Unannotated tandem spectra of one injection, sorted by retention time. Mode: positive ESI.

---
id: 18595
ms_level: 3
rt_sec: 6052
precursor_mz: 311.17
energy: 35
m_z: [134.9212, 137.1111, 145.0985, 149.0937, 173.0591, 186.8938, 189.3596, 200.2177, 211.0285, 215.1055, 225.1120, 228.2851, 241.2399, 257.2326, 267.1370, 269.2608, 283.3701, 293.4994]
abundance: [22, 13, 12, 15, 28, 20, 23, 42, 26, 47, 12, 28, 29, 16, 18, 46, 100, 24]

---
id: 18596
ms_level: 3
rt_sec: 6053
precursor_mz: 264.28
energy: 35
m_z: [81.0017, 94.9711, 104.8329, 106.8437, 111.7656, 118.9072, 121.0429, 138.2492, 140.2047, 161.2451, 179.2720, 210.2562, 236.1892]
abundance: [17, 18, 5, 13, 20, 73, 7, 29, 20, 8, 100, 17, 43]

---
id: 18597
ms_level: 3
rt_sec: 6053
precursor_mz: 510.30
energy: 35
m_z: [177.1120, 207.2523, 219.1337, 227.0411, 284.4956, 288.5749, 314.9128, 316.0999, 327.2516, 328.2906, 422.4723, 453.0944, 463.9586, 466.3118, 481.6252]
abundance: [30, 47, 8, 16, 33, 17, 63, 15, 80, 100, 25, 15, 38, 62, 27]

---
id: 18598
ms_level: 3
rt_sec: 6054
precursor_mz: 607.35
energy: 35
m_z: [495.4284, 551.3102]
abundance: [33, 100]

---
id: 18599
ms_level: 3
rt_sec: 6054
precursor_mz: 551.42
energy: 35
m_z: [439.4233, 495.2737]
abundance: [2, 100]

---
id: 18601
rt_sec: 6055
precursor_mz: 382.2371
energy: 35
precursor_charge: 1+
m_z: [125.9134, 134.9939, 142.9624, 156.8530, 161.0418, 171.0850, 173.1406, 185.0646, 187.0783, 189.0572, 201.0338, 211.0643, 215.0854, 217.1037, 263.1485, 283.2431, 311.2623, 313.2306]
abundance: [4, 38, 3, 3, 7, 3, 5, 5, 21, 6, 8, 3, 3, 11, 2, 100, 30, 32]

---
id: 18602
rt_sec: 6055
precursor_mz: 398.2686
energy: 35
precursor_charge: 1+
m_z: [134.9473, 149.0155, 161.1299, 173.0229, 175.1833, 185.0767, 187.0586, 189.0607, 201.0192, 217.1075, 239.0274, 267.2840, 283.2294, 285.2552, 293.2827, 311.0968, 313.2613, 314.3323]
abundance: [22, 5, 7, 6, 3, 2, 9, 3, 5, 5, 4, 2, 100, 7, 3, 18, 3, 3]

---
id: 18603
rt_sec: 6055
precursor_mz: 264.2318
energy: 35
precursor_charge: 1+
m_z: [78.9344, 85.9683, 92.8683, 94.9541, 95.8695, 97.0311, 104.9424, 107.0491, 111.9422, 118.9845, 119.9483, 120.8612, 133.0992, 133.9240, 161.0763, 162.1431, 179.0210, 180.1012]
abundance: [10, 28, 10, 37, 9, 16, 9, 11, 34, 21, 8, 7, 8, 8, 23, 10, 100, 76]

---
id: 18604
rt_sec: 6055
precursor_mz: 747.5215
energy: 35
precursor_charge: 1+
m_z: [319.3121, 421.4857, 459.4305, 494.8911, 517.6152, 531.3742, 541.4596, 559.5103, 593.7462, 662.2067, 663.4042, 669.8570, 673.3870, 674.4789, 683.1839, 729.1154, 729.9662, 730.9855]
abundance: [20, 5, 5, 5, 8, 5, 7, 5, 7, 25, 100, 5, 6, 10, 5, 25, 9, 7]

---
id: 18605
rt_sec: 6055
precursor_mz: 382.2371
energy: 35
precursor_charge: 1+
m_z: [134.9480, 136.0478, 161.1519, 173.0630, 175.0640, 184.9311, 187.1131, 188.1154, 201.1068, 239.2038, 257.0458, 260.3156, 283.2362, 284.1464, 311.2652, 312.1559, 313.1654, 314.2880]
abundance: [42, 6, 12, 11, 6, 7, 26, 5, 10, 6, 6, 5, 100, 46, 24, 10, 50, 16]

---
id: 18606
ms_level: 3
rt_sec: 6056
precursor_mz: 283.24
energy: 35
m_z: [134.9705, 156.9467, 161.0529, 171.1631, 173.0856, 175.1083, 185.1830, 187.1093, 199.1233, 200.9987, 213.2916, 215.0202, 217.0688, 225.0150, 227.2102, 242.0145, 253.1408]
abundance: [27, 5, 10, 3, 8, 4, 9, 100, 3, 21, 4, 9, 5, 2, 3, 4, 3]

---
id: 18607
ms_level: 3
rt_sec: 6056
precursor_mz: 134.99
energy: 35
m_z: [93.0108, 106.8776]
abundance: [48, 100]

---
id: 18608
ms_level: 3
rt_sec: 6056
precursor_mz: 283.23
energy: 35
m_z: [119.1023, 134.9934, 156.9396, 161.0377, 173.0290, 174.8822, 183.2091, 185.1036, 187.0914, 188.7484, 201.0586, 213.1203, 215.1208, 217.1476, 225.3601, 235.0653, 253.3169, 265.4859]
abundance: [2, 33, 3, 7, 10, 3, 3, 13, 100, 3, 35, 11, 5, 9, 5, 3, 5, 4]

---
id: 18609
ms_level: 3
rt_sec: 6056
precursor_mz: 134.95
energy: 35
m_z: [93.0498]
abundance: [100]

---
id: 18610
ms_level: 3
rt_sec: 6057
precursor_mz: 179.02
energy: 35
m_z: [78.8169, 80.9502, 93.1120, 94.9042, 96.9139, 105.0600, 107.0315, 108.9437, 117.0016, 119.1393, 120.9220, 132.8476, 135.0824, 136.8640, 150.8689, 161.1409]
abundance: [5, 5, 4, 75, 18, 16, 21, 9, 4, 12, 16, 12, 7, 6, 3, 100]

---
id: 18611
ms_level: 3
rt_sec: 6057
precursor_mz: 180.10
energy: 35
m_z: [66.9338, 78.8051, 83.9422, 93.9301, 95.0005, 107.9691, 112.1358, 121.9514, 144.9472, 162.1142]
abundance: [36, 24, 16, 30, 30, 48, 14, 64, 19, 100]

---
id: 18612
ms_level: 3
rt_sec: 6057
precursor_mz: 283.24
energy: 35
m_z: [131.0323, 134.9437, 148.9315, 157.0044, 161.1306, 171.0552, 173.0249, 185.0574, 187.0860, 199.0952, 201.0904, 203.2106, 213.1409, 215.2943, 217.2577, 228.0269, 241.1576, 253.2023]
abundance: [4, 33, 5, 7, 15, 4, 7, 5, 100, 6, 25, 3, 10, 5, 7, 3, 4, 8]

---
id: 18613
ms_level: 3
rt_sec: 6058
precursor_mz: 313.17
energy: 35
m_z: [133.0503, 135.1057, 147.0866, 157.0016, 167.1393, 182.9686, 185.0495, 187.1821, 196.8839, 199.1714, 201.1257, 211.1408, 214.2339, 224.3106, 257.2265, 267.2606, 285.1899, 295.3306]
abundance: [58, 88, 62, 35, 43, 35, 36, 53, 32, 36, 38, 56, 45, 36, 35, 77, 39, 100]

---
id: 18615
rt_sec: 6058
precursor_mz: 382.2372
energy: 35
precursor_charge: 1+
m_z: [135.0034, 161.0738, 172.9989, 175.1328, 185.1173, 187.0734, 188.9824, 200.9676, 217.1233, 239.1704, 253.2013, 257.2231, 260.2235, 283.1708, 293.2827, 311.3096, 313.2289, 352.2307]
abundance: [30, 8, 7, 4, 4, 19, 5, 5, 10, 3, 4, 4, 4, 100, 5, 21, 42, 3]

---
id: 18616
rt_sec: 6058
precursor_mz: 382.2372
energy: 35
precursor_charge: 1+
m_z: [134.9284, 136.0009, 161.1426, 173.0396, 175.1122, 185.0440, 187.0692, 188.1516, 201.0878, 215.0568, 217.0020, 260.3212, 283.1742, 284.2191, 311.2059, 312.2825, 313.2173, 314.2717]
abundance: [42, 12, 13, 5, 6, 10, 21, 10, 10, 4, 11, 5, 100, 57, 39, 16, 41, 25]

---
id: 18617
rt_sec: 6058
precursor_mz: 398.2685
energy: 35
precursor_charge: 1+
m_z: [135.0463, 149.0085, 161.1202, 172.9156, 175.1744, 185.1971, 187.0851, 189.1984, 201.0520, 216.9772, 232.8797, 268.1343, 283.1756, 285.2236, 293.2957, 296.2321, 311.1939, 369.3052]
abundance: [22, 15, 9, 6, 3, 4, 12, 5, 8, 10, 3, 4, 100, 9, 3, 8, 29, 3]

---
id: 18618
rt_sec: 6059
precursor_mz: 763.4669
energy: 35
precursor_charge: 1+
m_z: [314.2637, 473.1785, 477.5035, 493.2740, 537.5892, 622.6390, 643.7364, 659.2406, 662.4871, 692.4482, 702.9192, 713.8376, 717.5689, 719.8188, 731.6144, 735.4482, 744.8906, 745.6412]
abundance: [29, 30, 15, 15, 29, 17, 35, 15, 35, 16, 19, 15, 23, 51, 25, 22, 83, 100]

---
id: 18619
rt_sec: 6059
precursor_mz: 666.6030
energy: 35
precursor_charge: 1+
m_z: [336.4116, 448.0752, 498.5287, 552.5082, 553.4725, 554.3099, 568.5488, 578.4641, 581.4792, 582.5338, 594.6893, 606.7476, 609.4484, 610.5029, 620.3531, 625.6260, 648.6042, 649.5792]
abundance: [8, 6, 12, 6, 23, 40, 7, 6, 12, 9, 9, 6, 44, 100, 9, 10, 50, 13]

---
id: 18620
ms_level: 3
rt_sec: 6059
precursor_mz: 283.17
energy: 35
m_z: [102.9798, 123.0043, 134.9181, 156.8656, 161.0852, 168.7288, 173.2471, 175.0215, 185.2824, 187.1400, 199.1077, 201.0753, 213.0500, 215.1845, 217.1266, 228.3015, 253.3448, 254.1087]
abundance: [2, 3, 25, 2, 19, 6, 6, 6, 5, 100, 2, 36, 15, 9, 8, 11, 3, 5]

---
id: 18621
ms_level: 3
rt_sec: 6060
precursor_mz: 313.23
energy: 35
m_z: [105.0765, 106.9398, 116.9996, 135.1253, 149.0751, 159.1954, 175.0587, 177.1753, 187.0669, 197.0044, 209.1736, 215.1198, 235.2663, 244.2163, 267.0820, 269.2191, 285.0883, 295.0217]
abundance: [21, 100, 18, 26, 25, 44, 63, 33, 93, 61, 60, 60, 28, 14, 65, 62, 24, 46]

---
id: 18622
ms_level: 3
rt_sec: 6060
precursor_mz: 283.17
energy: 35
m_z: [107.0882, 132.7459, 135.1508, 140.9228, 143.1948, 147.2357, 149.0978, 161.1718, 172.9910, 185.1102, 187.0482, 201.0693, 213.0379, 214.3564, 217.2632, 227.1159, 241.0282, 253.0332]
abundance: [3, 3, 28, 4, 3, 3, 2, 7, 3, 10, 100, 14, 2, 3, 2, 3, 2, 2]

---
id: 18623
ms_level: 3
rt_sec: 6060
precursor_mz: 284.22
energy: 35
m_z: [134.9680, 136.0010, 144.0668, 161.9789, 174.1108, 187.1491, 188.0875, 197.0946, 200.0638, 200.9242, 201.9220, 212.2722, 212.9139, 213.9804, 216.0794, 220.1339, 254.3069, 266.1100]
abundance: [20, 36, 4, 18, 5, 69, 100, 5, 13, 5, 30, 12, 6, 4, 8, 3, 14, 11]

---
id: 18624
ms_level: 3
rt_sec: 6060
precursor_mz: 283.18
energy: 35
m_z: [74.0350, 118.8070, 135.0635, 157.0440, 161.1323, 173.0907, 175.1019, 185.0065, 186.4377, 187.1080, 189.1387, 197.1410, 201.1874, 213.2203, 214.9030, 217.0198, 241.3411, 253.1331]
abundance: [3, 3, 46, 4, 30, 16, 3, 5, 4, 100, 3, 7, 18, 9, 5, 17, 4, 12]

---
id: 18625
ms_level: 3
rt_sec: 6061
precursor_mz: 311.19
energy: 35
m_z: [91.1130, 135.1532, 161.2117, 185.0734, 187.0277, 188.9716, 199.0892, 208.2941, 211.0695, 223.1458, 226.9962, 239.2431, 253.2218, 257.0737, 263.4111, 269.4844, 283.3152, 293.2628]
abundance: [9, 12, 12, 4, 33, 27, 16, 5, 9, 7, 32, 10, 7, 28, 22, 11, 100, 41]

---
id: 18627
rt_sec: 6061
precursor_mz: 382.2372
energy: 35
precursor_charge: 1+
m_z: [126.0390, 134.9650, 148.8753, 161.0808, 172.9924, 175.0623, 185.0522, 187.0337, 189.0000, 200.9738, 215.2134, 217.1209, 239.2439, 253.1572, 283.2535, 293.3064, 311.2498, 313.2837]
abundance: [5, 39, 3, 10, 10, 5, 6, 23, 5, 6, 5, 10, 4, 4, 100, 3, 24, 43]

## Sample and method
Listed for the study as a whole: food metagenome, blank sample
Mass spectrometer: LTQ-FT (Thermo Fisher Scientific)
Sample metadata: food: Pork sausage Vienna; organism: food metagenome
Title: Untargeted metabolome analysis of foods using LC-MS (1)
